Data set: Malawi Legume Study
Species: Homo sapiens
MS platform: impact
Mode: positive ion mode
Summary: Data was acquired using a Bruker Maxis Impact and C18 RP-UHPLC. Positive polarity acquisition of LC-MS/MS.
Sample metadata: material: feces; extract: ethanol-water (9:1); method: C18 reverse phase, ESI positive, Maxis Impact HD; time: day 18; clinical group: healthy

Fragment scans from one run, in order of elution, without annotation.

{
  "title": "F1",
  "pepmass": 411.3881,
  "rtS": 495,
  "ms2": [[85.112, 11], [109.102, 100], [111.115, 8], [125.010, 7], [127.112, 21], [128.118, 12], [129.102, 7], [140.067, 9], [147.004, 6], [155.101, 10], [181.009, 11], [195.217, 7], [202.044, 6], [209.075, 12], [267.272, 12], [268.279, 7], [325.126, 6], [341.118, 6], [344.769, 5], [347.302, 7], [376.193, 9], [377.173, 6], [391.372, 7], [394.375, 9], [397.399, 5], [409.211, 8]]
}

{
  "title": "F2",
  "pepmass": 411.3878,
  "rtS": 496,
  "ms2": [[81.067, 5], [82.944, 6], [95.084, 5], [108.090, 5], [109.102, 100], [110.107, 13], [127.114, 19], [128.104, 4], [155.015, 5], [158.978, 5], [168.072, 5], [181.085, 5], [182.897, 4], [216.026, 5], [226.962, 4], [241.985, 4], [267.274, 13], [302.841, 4], [346.915, 4], [355.196, 4], [371.171, 4], [392.251, 5], [393.380, 6], [395.393, 7], [408.780, 5], [409.221, 15], [409.295, 5], [409.335, 7]]
}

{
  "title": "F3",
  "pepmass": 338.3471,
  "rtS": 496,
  "ms2": [[83.084, 12], [84.087, 8], [100.077, 6], [101.081, 7], [114.094, 11], [121.102, 10], [124.089, 7], [125.133, 8], [135.119, 15], [137.135, 11], [145.079, 8], [209.201, 7], [233.062, 7], [241.227, 11], [254.286, 7], [295.163, 12], [295.968, 7], [296.341, 7], [303.316, 16], [318.092, 6], [320.301, 7], [321.321, 12], [322.337, 16], [323.328, 8], [329.280, 9], [336.159, 10], [336.182, 9], [338.347, 100]]
}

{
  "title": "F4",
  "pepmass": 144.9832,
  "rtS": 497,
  "ms2": [[85.038, 9], [104.046, 15], [121.967, 100], [123.971, 5], [129.037, 6], [131.963, 13], [144.982, 17]]
}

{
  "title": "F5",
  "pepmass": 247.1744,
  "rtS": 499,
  "ms2": [[80.948, 8], [104.010, 7], [122.063, 9], [124.089, 100], [139.078, 6], [148.090, 9], [165.115, 10], [182.972, 7], [184.891, 5], [189.111, 7], [205.095, 7], [206.141, 20], [230.137, 7], [247.171, 23]]
}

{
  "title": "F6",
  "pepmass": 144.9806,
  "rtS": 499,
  "ms2": [[85.040, 15], [86.057, 8], [104.045, 17], [117.988, 7], [121.966, 100], [122.976, 7], [123.971, 7], [135.977, 4]]
}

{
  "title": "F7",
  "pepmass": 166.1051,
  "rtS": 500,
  "ms2": [[81.044, 11], [83.062, 4], [94.068, 6], [107.059, 8], [107.076, 5], [123.951, 4], [124.060, 5], [124.088, 100], [125.053, 6], [125.073, 32], [148.091, 14], [150.039, 7], [151.009, 7]]
}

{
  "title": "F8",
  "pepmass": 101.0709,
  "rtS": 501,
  "ms2": [[83.084, 3], [101.071, 100]]
}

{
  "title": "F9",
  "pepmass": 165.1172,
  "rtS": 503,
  "ms2": [[107.061, 4], [108.036, 3], [108.068, 4], [118.969, 4], [123.081, 6], [124.089, 100], [125.073, 17], [136.064, 4], [147.093, 8], [148.088, 11], [149.109, 4]]
}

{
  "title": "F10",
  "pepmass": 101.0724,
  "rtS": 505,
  "ms2": [[83.065, 5], [83.087, 11], [84.043, 4], [84.091, 4], [101.071, 100]]
}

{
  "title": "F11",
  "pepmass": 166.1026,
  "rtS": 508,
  "ms2": [[83.061, 9], [84.046, 5], [107.061, 6], [122.059, 3], [123.094, 4], [124.089, 98], [125.065, 5], [125.081, 5], [125.098, 4], [127.055, 4], [148.066, 2], [148.084, 3], [149.095, 3], [166.102, 100]]
}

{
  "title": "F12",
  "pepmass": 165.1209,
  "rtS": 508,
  "ms2": [[83.054, 6], [94.067, 6], [107.062, 26], [123.047, 6], [123.069, 3], [123.091, 4], [124.089, 100], [125.089, 11], [126.071, 5], [134.983, 4], [136.088, 6], [145.080, 4], [148.089, 13], [163.103, 5]]
}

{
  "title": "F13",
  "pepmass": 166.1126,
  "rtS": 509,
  "ms2": [[84.037, 4], [107.067, 8], [116.975, 3], [124.088, 100], [125.091, 13], [148.091, 3], [149.094, 4], [150.069, 4], [151.014, 3]]
}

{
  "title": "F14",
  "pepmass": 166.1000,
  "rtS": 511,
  "ms2": [[83.061, 6], [84.044, 11], [95.046, 3], [107.065, 5], [124.087, 100], [125.088, 13], [148.092, 14], [149.087, 3], [150.069, 3], [151.016, 4], [166.100, 94]]
}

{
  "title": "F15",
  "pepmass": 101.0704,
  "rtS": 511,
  "ms2": [[83.084, 11], [101.070, 100]]
}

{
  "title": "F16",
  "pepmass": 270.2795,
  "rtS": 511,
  "ms2": [[82.944, 5], [110.090, 8], [113.119, 8], [126.065, 8], [135.052, 9], [147.090, 5], [160.060, 6], [167.073, 8], [168.039, 8], [172.089, 8], [184.891, 6], [207.105, 6], [212.035, 5], [226.255, 8], [230.146, 12], [252.127, 5], [270.279, 100]]
}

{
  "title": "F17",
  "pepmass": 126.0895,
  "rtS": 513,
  "ms2": [[84.043, 58], [119.960, 100]]
}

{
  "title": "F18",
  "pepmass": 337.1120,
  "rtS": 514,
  "ms2": [[80.946, 52], [101.070, 50], [144.056, 40], [147.096, 62], [149.119, 56], [169.010, 35], [169.035, 100], [212.102, 46], [213.119, 40], [249.122, 46], [296.154, 48], [299.133, 40], [335.248, 35]]
}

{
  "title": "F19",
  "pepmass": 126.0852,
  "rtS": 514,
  "ms2": [[83.060, 18], [84.054, 13], [85.075, 34], [116.954, 17], [124.085, 21], [126.083, 100]]
}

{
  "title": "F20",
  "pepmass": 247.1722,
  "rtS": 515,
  "ms2": [[90.978, 4], [124.063, 5], [124.085, 100], [125.090, 12], [132.979, 6], [147.055, 5], [148.088, 6], [153.996, 4], [164.077, 5], [165.112, 22], [166.119, 5], [189.115, 15], [190.116, 5], [204.036, 5], [205.173, 7], [218.801, 4], [230.146, 4]]
}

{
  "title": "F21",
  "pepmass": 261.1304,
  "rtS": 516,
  "ms2": [[91.978, 5], [142.092, 5], [175.096, 6], [203.126, 8], [241.894, 5], [261.133, 100]]
}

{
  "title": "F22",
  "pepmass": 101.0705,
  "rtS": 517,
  "ms2": [[83.084, 11], [101.070, 100]]
}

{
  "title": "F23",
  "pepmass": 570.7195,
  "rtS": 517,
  "ms2": [[81.034, 7], [117.092, 18], [146.046, 5], [175.135, 11], [184.887, 19], [186.124, 10], [215.141, 9], [233.027, 6], [244.160, 4], [256.290, 6], [259.004, 5], [267.180, 5], [282.283, 5], [287.195, 4], [291.215, 5], [300.288, 9], [301.300, 4], [351.231, 6], [353.408, 4], [388.865, 5], [409.779, 5], [488.317, 7], [518.947, 4], [545.377, 6], [566.305, 5], [568.366, 5], [568.574, 19], [570.718, 100]]
}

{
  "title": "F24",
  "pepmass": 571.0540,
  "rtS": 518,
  "ms2": [[81.029, 5], [117.091, 9], [124.961, 3], [175.130, 8], [184.891, 3], [186.891, 3], [215.146, 8], [244.170, 4], [247.835, 12], [266.291, 4], [273.190, 8], [282.291, 5], [284.816, 4], [285.834, 3], [300.291, 6], [371.243, 4], [380.251, 4], [511.302, 4], [526.185, 4], [527.353, 5], [544.358, 3], [568.569, 17], [568.845, 5], [569.050, 3], [569.452, 3], [571.055, 100]]
}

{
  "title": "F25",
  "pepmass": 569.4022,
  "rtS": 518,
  "ms2": [[80.947, 39], [87.043, 27], [117.092, 39], [133.105, 33], [162.910, 40], [175.137, 55], [186.125, 62], [215.153, 30], [226.950, 38], [231.160, 24], [244.164, 100], [248.159, 24], [267.180, 46], [282.280, 50], [284.296, 23], [291.718, 25], [300.292, 60], [317.877, 24], [380.257, 24], [409.763, 25], [430.293, 26], [466.090, 24], [515.817, 23], [537.278, 27], [563.373, 44], [566.449, 29], [567.359, 37]]
}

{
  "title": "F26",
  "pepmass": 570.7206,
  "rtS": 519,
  "ms2": [[81.030, 15], [99.077, 6], [117.090, 11], [169.033, 3], [215.151, 4], [227.814, 4], [238.161, 4], [244.167, 8], [267.174, 6], [267.846, 4], [273.191, 7], [282.281, 5], [287.197, 3], [291.215, 6], [300.290, 15], [302.204, 5], [306.203, 4], [320.177, 4], [372.256, 4], [389.242, 4], [554.365, 3], [568.417, 5], [568.566, 13], [570.719, 100]]
}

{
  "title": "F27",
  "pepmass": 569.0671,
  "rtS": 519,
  "ms2": [[81.030, 73], [115.073, 32], [117.089, 97], [140.076, 36], [151.007, 34], [184.866, 35], [184.894, 73], [186.122, 58], [215.143, 37], [226.952, 77], [244.164, 78], [263.958, 32], [282.280, 72], [283.269, 33], [283.294, 52], [291.222, 39], [300.289, 100], [312.324, 33], [327.369, 34], [362.951, 39], [371.233, 55], [566.297, 32], [566.507, 41], [566.574, 34], [567.355, 54]]
}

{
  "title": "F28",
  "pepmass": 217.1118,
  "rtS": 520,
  "ms2": [[137.077, 100], [161.063, 68], [173.895, 68], [177.118, 71], [189.085, 52]]
}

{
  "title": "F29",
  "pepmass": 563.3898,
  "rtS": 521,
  "ms2": [[81.029, 9], [158.962, 15], [167.198, 9], [169.031, 9], [175.136, 8], [185.887, 7], [190.020, 8], [200.114, 8], [215.146, 36], [226.956, 9], [227.954, 7], [228.148, 12], [233.177, 14], [252.877, 7], [273.188, 7], [291.112, 7], [294.952, 8], [298.743, 7], [308.926, 9], [310.304, 17], [331.226, 7], [352.803, 9], [371.244, 10], [393.196, 7], [393.251, 10], [518.324, 9], [561.324, 100], [561.392, 22]]
}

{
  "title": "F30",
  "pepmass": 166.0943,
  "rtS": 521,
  "ms2": [[81.042, 2], [84.045, 6], [85.040, 2], [109.000, 2], [115.966, 1], [120.076, 2], [123.090, 1], [124.087, 68], [125.077, 3], [125.090, 4], [148.091, 6], [149.078, 2], [166.098, 100]]
}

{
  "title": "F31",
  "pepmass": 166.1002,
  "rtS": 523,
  "ms2": [[81.040, 2], [84.045, 3], [86.060, 2], [107.061, 8], [108.045, 2], [124.046, 3], [124.088, 65], [125.069, 5], [125.089, 4], [148.088, 4], [149.070, 2], [149.083, 3], [166.098, 100]]
}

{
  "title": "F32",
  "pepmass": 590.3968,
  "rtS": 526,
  "ms2": [[81.031, 18], [111.081, 5], [117.092, 12], [162.907, 6], [175.141, 8], [226.948, 6], [228.821, 6], [233.176, 6], [257.072, 7], [273.178, 9], [310.314, 10], [313.219, 6], [409.001, 5], [439.312, 7], [559.370, 6], [571.046, 6], [574.690, 6], [574.882, 7], [587.478, 9], [587.550, 55], [588.380, 8], [588.412, 7], [588.519, 17], [588.553, 31], [588.882, 15], [590.401, 100]]
}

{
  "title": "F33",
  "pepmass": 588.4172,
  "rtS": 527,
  "ms2": [[81.031, 44], [90.975, 51], [117.094, 68], [157.103, 57], [173.991, 44], [186.125, 68], [206.133, 51], [214.044, 48], [215.144, 81], [233.031, 56], [233.180, 100], [248.167, 97], [267.181, 57], [267.306, 65], [306.205, 59], [307.071, 43], [325.893, 73], [363.926, 95], [399.072, 52], [460.693, 43], [508.907, 54], [545.359, 51], [583.089, 97], [585.477, 75]]
}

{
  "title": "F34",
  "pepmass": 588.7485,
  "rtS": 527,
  "ms2": [[81.031, 100], [117.089, 86], [123.039, 58], [184.893, 40], [186.109, 35], [215.066, 41], [215.141, 44], [233.168, 39], [245.159, 29], [276.880, 30], [299.004, 30], [317.881, 26], [317.957, 29], [346.792, 34], [358.269, 35], [389.249, 46], [424.482, 26], [466.307, 32], [494.891, 30], [518.024, 32], [545.404, 33], [551.431, 41], [567.355, 34], [585.380, 32]]
}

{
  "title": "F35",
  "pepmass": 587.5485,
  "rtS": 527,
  "ms2": [[81.028, 13], [101.071, 5], [117.086, 6], [118.095, 7], [175.138, 10], [186.128, 25], [186.839, 6], [215.146, 5], [226.962, 10], [233.018, 6], [244.171, 7], [248.167, 5], [273.184, 5], [274.190, 8], [287.088, 6], [291.217, 5], [299.133, 14], [300.135, 6], [313.198, 10], [331.208, 9], [348.157, 5], [371.242, 7], [379.239, 6], [496.825, 5], [587.542, 100]]
}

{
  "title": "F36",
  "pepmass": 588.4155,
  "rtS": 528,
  "ms2": [[81.030, 76], [117.088, 83], [156.099, 40], [158.130, 39], [175.133, 100], [184.888, 70], [186.122, 72], [244.165, 94], [247.812, 41], [267.179, 60], [282.288, 40], [286.864, 44], [299.139, 59], [325.914, 41], [371.254, 41], [466.319, 39], [487.292, 40], [493.835, 40], [505.322, 61], [524.830, 39], [564.063, 41]]
}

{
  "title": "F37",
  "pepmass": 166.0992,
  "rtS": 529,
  "ms2": [[81.035, 2], [83.058, 2], [84.045, 2], [85.046, 2], [85.074, 3], [95.058, 2], [107.056, 4], [124.086, 78], [124.135, 3], [125.088, 5], [126.098, 2], [148.085, 7], [150.072, 4], [166.099, 100]]
}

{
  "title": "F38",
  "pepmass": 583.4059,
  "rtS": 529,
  "ms2": [[87.043, 45], [117.087, 100], [175.140, 48], [184.890, 96], [186.121, 81], [187.134, 45], [195.967, 44], [226.955, 48], [233.170, 56], [234.182, 43], [244.165, 71], [273.179, 40], [282.191, 59], [284.813, 39], [300.147, 41], [302.220, 45], [313.202, 52], [320.869, 43], [331.228, 43], [342.928, 55], [351.229, 40], [360.770, 45], [398.855, 40], [399.885, 41], [450.790, 40], [466.317, 47], [494.907, 48], [567.873, 40]]
}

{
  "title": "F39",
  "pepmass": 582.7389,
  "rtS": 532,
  "ms2": [[81.031, 95], [87.042, 100], [99.078, 64], [108.086, 38], [115.056, 41], [117.089, 38], [145.092, 45], [157.104, 44], [175.132, 58], [186.124, 81], [195.172, 38], [204.122, 42], [233.182, 48], [243.947, 42], [244.168, 38], [258.887, 42], [273.196, 41], [274.181, 40], [299.306, 51], [302.201, 42], [302.670, 44], [302.713, 51], [313.198, 48], [399.949, 45], [443.276, 41], [447.830, 38], [516.336, 38], [579.726, 41]]
}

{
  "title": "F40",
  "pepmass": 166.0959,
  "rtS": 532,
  "ms2": [[81.032, 2], [83.059, 4], [85.042, 4], [107.059, 8], [109.042, 3], [123.096, 2], [124.086, 100], [124.936, 3], [125.087, 9], [148.084, 2], [149.078, 4], [150.052, 2], [166.099, 81]]
}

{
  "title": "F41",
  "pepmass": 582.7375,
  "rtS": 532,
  "ms2": [[117.090, 65], [175.134, 52], [184.891, 52], [186.128, 53], [195.973, 83], [200.119, 45], [229.158, 63], [235.966, 55], [263.954, 97], [268.127, 53], [273.192, 100], [291.218, 52], [299.142, 70], [302.219, 55], [314.310, 53], [331.137, 48], [338.205, 47], [349.220, 57], [389.246, 52], [415.317, 47], [434.018, 65], [442.220, 67], [457.790, 60], [467.923, 90], [487.326, 45], [492.878, 62], [507.940, 47], [535.895, 48]]
}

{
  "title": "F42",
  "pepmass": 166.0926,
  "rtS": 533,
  "ms2": [[83.060, 4], [84.044, 4], [107.060, 3], [124.088, 100], [125.084, 12], [126.083, 3], [148.082, 3], [149.086, 2], [150.067, 5]]
}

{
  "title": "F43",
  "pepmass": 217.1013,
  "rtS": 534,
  "ms2": [[80.949, 100], [90.977, 32], [115.063, 30], [136.097, 23], [140.026, 19], [156.084, 39], [158.083, 22], [175.109, 37], [190.055, 26]]
}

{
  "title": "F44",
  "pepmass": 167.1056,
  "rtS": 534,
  "ms2": [[84.043, 2], [85.046, 3], [109.077, 3], [124.087, 100], [125.085, 18], [126.065, 3], [126.076, 2], [136.102, 2], [148.091, 3], [149.025, 2], [149.097, 4], [151.015, 3]]
}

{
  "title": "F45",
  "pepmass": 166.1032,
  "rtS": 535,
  "ms2": [[83.059, 8], [85.043, 2], [107.060, 2], [122.086, 2], [123.093, 2], [124.087, 75], [125.071, 7], [131.058, 2], [137.084, 2], [148.090, 6], [151.009, 2], [166.100, 100]]
}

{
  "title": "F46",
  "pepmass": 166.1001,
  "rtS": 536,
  "ms2": [[82.022, 2], [84.042, 4], [124.087, 100], [125.073, 4], [125.087, 4], [148.086, 10], [166.097, 91]]
}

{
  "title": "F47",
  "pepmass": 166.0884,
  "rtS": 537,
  "ms2": [[82.066, 3], [83.059, 5], [84.042, 5], [96.038, 3], [107.058, 2], [108.062, 3], [123.075, 2], [124.087, 100], [125.070, 15], [125.092, 8], [125.116, 2], [148.087, 14], [149.094, 2], [150.056, 3], [151.017, 2], [164.115, 2]]
}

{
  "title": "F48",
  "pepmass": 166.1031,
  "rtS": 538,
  "ms2": [[84.045, 5], [85.036, 2], [107.060, 5], [124.087, 100], [125.076, 5], [148.085, 9], [149.074, 4], [164.051, 2]]
}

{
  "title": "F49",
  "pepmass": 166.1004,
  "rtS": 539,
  "ms2": [[82.028, 2], [83.058, 2], [84.046, 3], [107.060, 5], [123.090, 2], [124.087, 82], [125.076, 3], [140.052, 2], [148.089, 4], [149.086, 4], [166.098, 100]]
}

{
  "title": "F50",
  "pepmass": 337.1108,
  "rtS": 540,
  "ms2": [[83.022, 24], [99.079, 40], [133.077, 30], [134.006, 21], [141.123, 24], [148.090, 24], [152.009, 30], [179.071, 21], [179.087, 19], [184.889, 100], [214.119, 22], [235.114, 18], [254.872, 18], [263.160, 21], [277.185, 16], [317.208, 19], [335.147, 37], [335.172, 33]]
}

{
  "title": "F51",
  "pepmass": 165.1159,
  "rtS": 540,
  "ms2": [[83.059, 6], [84.046, 4], [93.043, 5], [107.059, 11], [124.034, 3], [124.087, 100], [125.086, 7], [147.096, 5], [148.087, 25], [149.095, 4], [150.065, 4], [165.112, 92]]
}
